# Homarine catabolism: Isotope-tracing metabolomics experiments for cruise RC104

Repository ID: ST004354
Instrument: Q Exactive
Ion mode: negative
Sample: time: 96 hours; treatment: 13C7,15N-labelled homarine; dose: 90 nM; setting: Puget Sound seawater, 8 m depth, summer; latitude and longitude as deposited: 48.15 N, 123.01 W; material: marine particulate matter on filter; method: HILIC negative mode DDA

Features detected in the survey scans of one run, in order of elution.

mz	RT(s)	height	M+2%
130.0398	501	3.6e4	-
215.0819	501	2.6e4	-
145.0508	502	6.8e4	-
134.9807	502	5.3e4	-
131.0350	502	3.2e4	-
234.0230	502	2.0e4	-
96.9343	503	2.5e4	-
114.9004	503	1.7e4	-
176.0319	503	1.6e4	-
125.8990	503	1.6e4	-
154.0499	505	7.1e4	-
203.0819	505	2.3e4	-
196.0276	505	2.2e4	-
194.0300	506	4.7e4	-
510.2085	506	1.8e4	-
61.0167	508	6.3e4	-
159.0665	508	3.6e4	-
135.0552	508	2.4e4	-
142.9620	508	1.7e4	-
252.0210	508	1.4e4	-
91.0207	509	6.2e4	-
198.9553	509	2.4e4	-
164.0342	509	1.9e4	-
174.9734	509	1.5e4	-
173.0824	510	3.5e4	-
121.0281	510	2.5e4	-
123.0551	512	1.1e5	-
118.0398	512	1.1e5	-
131.0350	512	1.0e5	-
110.0347	512	9.6e4	-
163.0615	512	9.5e4	-
121.0507	512	9.5e4	-
130.0398	512	9.3e4	-
107.0237	512	9.3e4	-
150.0661	512	9.0e4	-
111.0551	512	8.7e4	-
124.0504	512	8.6e4	-
171.0666	512	8.6e4	-
157.0510	512	8.0e4	-
159.0666	512	7.6e4	-
95.0237	512	7.0e4	-
138.0661	512	7.0e4	-
97.0394	512	6.3e4	-
99.0187	512	6.3e4	-
65.9972	512	6.2e4	-
147.0665	512	5.9e4	-
98.0234	512	5.9e4	-
108.0190	512	5.6e4	-
162.0662	512	5.6e4	-
175.0616	512	5.4e4	-
93.0081	512	5.1e4	-
111.0187	512	4.6e4	-
90.0084	512	4.3e4	-
149.0457	512	4.2e4	-
134.0712	512	4.2e4	-
114.0184	512	3.9e4	-
76.9867	512	3.9e4	-
135.0664	512	3.2e4	-
94.0033	512	3.2e4	-
160.0618	512	3.1e4	-
156.9421	512	3.0e4	-
155.9992	512	3.0e4	-
161.0822	512	2.8e4	-
190.0725	512	2.7e4	-
96.0077	512	2.7e4	-
94.9124	512	2.3e4	-
164.0455	512	2.3e4	-
119.0238	512	2.2e4	-
164.0818	512	2.1e4	-
160.0506	512	2.1e4	-
137.0457	512	2.1e4	-
133.0395	512	1.9e4	-
151.0614	512	1.8e4	-
174.0663	512	1.7e4	-
94.0388	512	1.7e4	-
139.0501	512	1.7e4	-
158.0713	512	1.7e4	-
95.0601	512	1.6e4	-
117.0445	512	1.6e4	-
191.9747	512	1.6e4	-
134.9594	513	4.1e4	-
202.0726	513	3.2e4	-
172.0619	513	3.1e4	-
123.0187	513	2.2e4	-
191.0931	513	1.9e4	-
162.0774	513	1.9e4	-
61.0106	513	1.5e4	-
61.1148	514	6.1e4	-
180.9571	514	4.9e4	-
133.9839	514	4.8e4	-
212.1311	514	4.7e4	-
61.0360	514	4.1e4	-
283.0780	514	3.5e4	-
61.1151	514	2.1e4	-
256.9462	514	1.9e4	-
141.9652	514	1.7e4	-
82.0478	514	1.5e4	-
141.0002	515	9.3e4	-
61.0168	515	8.8e4	-
139.0153	515	7.0e4	-
